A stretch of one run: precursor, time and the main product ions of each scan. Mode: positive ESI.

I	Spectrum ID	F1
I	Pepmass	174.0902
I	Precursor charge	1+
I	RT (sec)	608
ProductMz, Abund
82.0531, 232
83.0609, 59
92.0373, 306
93.0453, 108
94.0530, 141
95.0608, 123
106.0530, 42
107.0607, 55
108.0684, 74
111.0556, 65
120.0558, 61
128.1434, 214
132.0556, 65
133.0635, 273
134.0713, 568
135.0790, 1000
136.0743, 48
147.0791, 53
148.0868, 87
153.0895, 57
161.0820, 48
174.0900, 703

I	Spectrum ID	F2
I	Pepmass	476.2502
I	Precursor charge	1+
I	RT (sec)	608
ProductMz, Abund
86.0743, 37
87.0930, 40
111.0455, 43
113.0015, 50
140.9603, 33
155.0705, 526
173.0816, 83
200.2372, 1000
201.2437, 172
217.1099, 43
324.3755, 32
433.2065, 288
434.2172, 34

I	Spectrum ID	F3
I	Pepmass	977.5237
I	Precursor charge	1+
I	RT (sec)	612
ProductMz, Abund
89.0601, 129
95.0174, 69
103.0757, 1000
104.0803, 46
133.0877, 66
147.0493, 74
147.1016, 192
299.0660, 48

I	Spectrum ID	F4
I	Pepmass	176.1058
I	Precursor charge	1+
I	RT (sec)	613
ProductMz, Abund
82.0531, 339
83.0610, 39
93.0452, 76
94.0530, 165
95.0608, 217
96.0690, 31
97.0765, 32
108.0685, 88
109.0768, 34
110.0716, 45
120.0557, 72
122.0714, 50
134.0713, 553
135.0791, 1000
136.0742, 59
136.0855, 109
137.0821, 51
148.0867, 34
149.0823, 40
153.0895, 53
161.0820, 92
176.1057, 610

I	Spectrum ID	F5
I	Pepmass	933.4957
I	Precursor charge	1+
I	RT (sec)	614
ProductMz, Abund
87.0452, 44
89.0603, 139
95.0165, 82
103.0757, 1000
104.0802, 62
133.0871, 39
147.0490, 63
147.1015, 189
167.0573, 44
225.0464, 57
270.3150, 283
271.3192, 85

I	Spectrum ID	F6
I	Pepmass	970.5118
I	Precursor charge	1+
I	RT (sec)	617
ProductMz, Abund
89.0611, 108
91.0587, 66
95.0166, 48
103.0757, 1000
104.0796, 41
133.0871, 66
147.0493, 106
147.1035, 180
225.0464, 65

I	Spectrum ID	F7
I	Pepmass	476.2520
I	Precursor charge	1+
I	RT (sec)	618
ProductMz, Abund
85.0770, 54
87.0928, 32
90.9779, 31
155.0704, 442
173.0815, 67
200.2372, 1000
201.2407, 263
217.1096, 59
433.2065, 212
434.2137, 37

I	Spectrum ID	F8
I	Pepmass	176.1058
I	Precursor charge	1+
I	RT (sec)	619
ProductMz, Abund
82.0531, 304
83.0609, 45
93.0452, 85
94.0530, 175
95.0609, 217
96.0690, 30
108.0685, 97
110.0716, 48
120.0558, 63
122.0714, 43
134.0713, 616
135.0791, 1000
136.0740, 54
136.0856, 116
137.0821, 54
149.0822, 39
153.0896, 53
161.0820, 90
176.1058, 543

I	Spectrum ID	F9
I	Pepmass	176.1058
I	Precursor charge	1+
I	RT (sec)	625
ProductMz, Abund
82.0531, 325
83.0609, 41
93.0452, 76
94.0530, 160
95.0608, 201
96.0691, 31
108.0685, 91
109.0767, 34
110.0715, 44
120.0557, 61
122.0715, 44
134.0713, 548
135.0791, 1000
136.0739, 53
136.0856, 121
137.0819, 47
149.0820, 42
153.0895, 60
161.0820, 89
176.1057, 613

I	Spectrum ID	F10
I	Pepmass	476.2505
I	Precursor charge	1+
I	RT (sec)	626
ProductMz, Abund
85.0772, 32
87.0931, 32
111.0453, 33
113.0010, 43
130.1602, 36
155.0704, 359
173.0825, 63
200.2371, 1000
201.2436, 171
217.1092, 43
433.2154, 184
434.2185, 44

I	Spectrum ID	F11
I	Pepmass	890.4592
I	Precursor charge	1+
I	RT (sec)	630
ProductMz, Abund
87.0449, 48
89.0611, 122
103.0757, 1000
133.0866, 40
147.0479, 50
147.1035, 181
225.0452, 33
299.0646, 43

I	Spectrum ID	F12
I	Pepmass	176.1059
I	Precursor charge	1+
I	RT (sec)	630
ProductMz, Abund
82.0531, 278
83.0609, 41
93.0451, 81
94.0530, 143
95.0608, 213
97.0765, 41
108.0564, 36
108.0685, 79
109.0765, 47
110.0716, 58
120.0557, 56
122.0714, 58
134.0713, 536
135.0791, 1000
136.0743, 88
136.0862, 154
137.0822, 67
148.0866, 38
149.0823, 51
153.0895, 63
161.0819, 81
176.1058, 556

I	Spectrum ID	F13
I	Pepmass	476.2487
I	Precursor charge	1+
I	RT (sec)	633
ProductMz, Abund
85.0771, 44
90.9779, 32
111.0453, 31
112.0882, 36
113.0013, 39
127.0776, 33
130.1603, 36
155.0701, 472
173.0825, 104
200.2371, 1000
201.2408, 211
217.1083, 45
231.0208, 37
379.2736, 32
389.1849, 45
433.2065, 232
434.2185, 48
457.1927, 33

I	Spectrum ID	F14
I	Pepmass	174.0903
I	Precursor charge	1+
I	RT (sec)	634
ProductMz, Abund
82.0531, 247
83.0609, 57
92.0373, 349
93.0453, 122
94.0529, 137
95.0608, 132
106.0528, 52
107.0607, 63
108.0685, 68
111.0556, 65
120.0557, 62
128.1434, 233
132.0556, 78
133.0635, 329
134.0713, 589
135.0790, 1000
136.0744, 74
147.0791, 68
148.0867, 92
153.0894, 54
161.0819, 52
174.0900, 835

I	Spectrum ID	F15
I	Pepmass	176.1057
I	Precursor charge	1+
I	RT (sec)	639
ProductMz, Abund
82.0531, 294
83.0610, 37
93.0452, 73
94.0530, 138
95.0608, 199
108.0685, 76
109.0767, 36
110.0716, 51
120.0557, 60
122.0715, 46
134.0713, 508
135.0791, 1000
136.0741, 57
136.0858, 127
137.0821, 55
149.0821, 38
153.0895, 65
161.0820, 80
176.1057, 607

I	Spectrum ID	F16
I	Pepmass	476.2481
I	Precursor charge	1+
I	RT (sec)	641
ProductMz, Abund
85.0773, 38
87.0928, 81
90.9777, 38
109.0783, 42
112.0884, 41
155.0702, 535
173.0826, 90
200.1116, 39
200.2372, 1000
201.2435, 251
299.7621, 47
389.1815, 56
433.2148, 230
434.2168, 130

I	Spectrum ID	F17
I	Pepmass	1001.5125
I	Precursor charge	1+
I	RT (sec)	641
ProductMz, Abund
89.0612, 120
95.0171, 68
103.0757, 1000
104.0799, 40
133.0873, 67
147.0479, 57
147.1017, 147
225.0459, 45

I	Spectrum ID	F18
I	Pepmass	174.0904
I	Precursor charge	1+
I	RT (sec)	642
ProductMz, Abund
82.0531, 309
83.0609, 70
92.0373, 305
93.0452, 130
94.0530, 142
95.0608, 147
106.0528, 46
107.0607, 60
108.0684, 80
111.0555, 61
120.0557, 71
128.1434, 231
132.0557, 74
133.0635, 279
134.0713, 612
135.0790, 1000
136.0744, 63
147.0791, 48
148.0867, 87
153.0893, 55
161.0820, 64
174.0900, 650

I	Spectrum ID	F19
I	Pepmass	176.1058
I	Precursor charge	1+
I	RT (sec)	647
ProductMz, Abund
82.0531, 296
93.0453, 105
94.0530, 174
95.0608, 287
108.0562, 62
108.0685, 90
109.0764, 99
110.0715, 140
119.0493, 167
120.0556, 64
122.0714, 116
129.1469, 73
134.0713, 683
135.0667, 216
135.0791, 1000
136.0743, 179
136.0865, 299
137.0821, 153
137.0946, 81
149.0819, 94
161.0820, 112
176.1058, 546

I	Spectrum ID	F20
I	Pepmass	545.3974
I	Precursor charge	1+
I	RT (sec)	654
ProductMz, Abund
200.2107, 35
200.2371, 1000
201.2404, 173
270.3151, 315
271.3204, 59

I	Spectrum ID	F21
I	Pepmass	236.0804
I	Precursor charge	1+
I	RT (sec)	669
ProductMz, Abund
84.9611, 153
111.0456, 93
113.9652, 77
155.0703, 542
155.9764, 71
159.0691, 76
163.0300, 218
169.9355, 115
172.9798, 89
173.0832, 82
181.0402, 74
181.0643, 64
183.9120, 194
185.9295, 65
201.9257, 235
203.9384, 192
213.9225, 1000
214.0854, 171
214.9260, 72
219.9368, 97
231.9331, 157
236.0802, 621

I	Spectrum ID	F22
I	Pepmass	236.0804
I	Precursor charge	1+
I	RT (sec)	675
ProductMz, Abund
84.9602, 87
87.0453, 48
113.9650, 50
155.0701, 214
155.9760, 45
163.0299, 78
169.9326, 160
173.0825, 48
183.9122, 250
185.9305, 54
193.0998, 56
201.9228, 226
203.9382, 184
213.9223, 1000
214.0888, 79
214.9264, 74
219.9332, 112
231.9328, 149
236.0803, 266

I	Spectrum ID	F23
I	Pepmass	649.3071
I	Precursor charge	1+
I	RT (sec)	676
ProductMz, Abund
111.0455, 73
155.0703, 1000
156.0765, 55
173.0826, 85
217.1104, 283
302.7458, 50
312.8308, 62
649.3149, 220

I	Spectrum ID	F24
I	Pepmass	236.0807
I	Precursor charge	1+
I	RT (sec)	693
ProductMz, Abund
84.9611, 47
111.0456, 44
155.0722, 123
163.0273, 71
169.9326, 167
173.0826, 34
183.9119, 198
185.9302, 55
201.9225, 283
203.9413, 150
213.9224, 1000
214.0888, 38
214.9262, 99
219.9333, 91
231.9324, 156
236.0804, 119

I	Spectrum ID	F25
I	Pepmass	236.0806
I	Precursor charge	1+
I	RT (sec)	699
ProductMz, Abund
84.9611, 39
155.0701, 135
163.0300, 68
169.9328, 148
183.9120, 256
185.9277, 66
201.9224, 292
203.9384, 193
213.8933, 42
213.9224, 1000
214.0862, 64
214.9229, 92
219.9365, 108
231.9329, 158
236.0842, 220

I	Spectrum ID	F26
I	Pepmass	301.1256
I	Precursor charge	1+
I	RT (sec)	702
ProductMz, Abund
84.9608, 59
89.0609, 27
155.0718, 30
209.8308, 24
213.9094, 30
224.8982, 32
251.8871, 61
254.8518, 62
256.8891, 26
277.8709, 26
301.1255, 1000

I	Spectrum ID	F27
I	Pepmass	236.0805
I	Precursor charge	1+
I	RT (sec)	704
ProductMz, Abund
84.9611, 49
111.0456, 50
155.0702, 194
163.0300, 67
169.9330, 148
173.0817, 82
183.9150, 292
185.9307, 81
201.9225, 296
203.9383, 208
213.9224, 1000
214.0888, 74
214.9270, 80
219.9332, 110
231.9334, 209
236.0844, 219

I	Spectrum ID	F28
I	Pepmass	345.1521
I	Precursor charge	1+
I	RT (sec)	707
ProductMz, Abund
155.0722, 232
173.0834, 88
217.1099, 75
283.2714, 53
294.8701, 106
304.8546, 62
322.8328, 85
322.8694, 378
345.1516, 1000

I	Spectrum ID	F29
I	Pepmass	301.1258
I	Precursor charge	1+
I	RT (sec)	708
ProductMz, Abund
84.9608, 29
116.8944, 26
155.1060, 25
208.1656, 24
242.8485, 30
251.8877, 54
254.8504, 44
274.9059, 33
301.1255, 1000

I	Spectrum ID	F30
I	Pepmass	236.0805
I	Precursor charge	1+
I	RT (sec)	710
ProductMz, Abund
84.9610, 51
111.0456, 61
155.0724, 180
163.0276, 83
169.9327, 118
173.0825, 45
183.9121, 215
185.9303, 44
201.9227, 247
203.9382, 185
213.9224, 1000
214.9264, 73
219.9335, 104
231.9334, 182
236.0803, 214

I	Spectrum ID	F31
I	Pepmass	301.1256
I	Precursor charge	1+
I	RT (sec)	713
ProductMz, Abund
92.8897, 21
126.0567, 28
182.8170, 22
224.9022, 29
251.8891, 28
301.1253, 1000

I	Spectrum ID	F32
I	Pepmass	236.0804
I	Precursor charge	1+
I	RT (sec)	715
ProductMz, Abund
84.9612, 49
111.0456, 49
155.0723, 185
163.0298, 88
169.9352, 118
173.0832, 49
177.0557, 30
183.9120, 227
185.9302, 52
201.9257, 210
203.9382, 163
213.9224, 1000
214.0891, 55
214.9266, 69
219.9331, 109
231.9332, 144
236.0804, 219

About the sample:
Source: Homo sapiens
Mass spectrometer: Q Exactive
Preparation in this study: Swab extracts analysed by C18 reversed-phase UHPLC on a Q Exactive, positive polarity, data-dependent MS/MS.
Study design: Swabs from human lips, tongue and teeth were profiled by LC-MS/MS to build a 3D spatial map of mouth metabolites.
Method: C18 RP-UHPLC, Q Exactive, positive mode
Material: mouth swab
Title: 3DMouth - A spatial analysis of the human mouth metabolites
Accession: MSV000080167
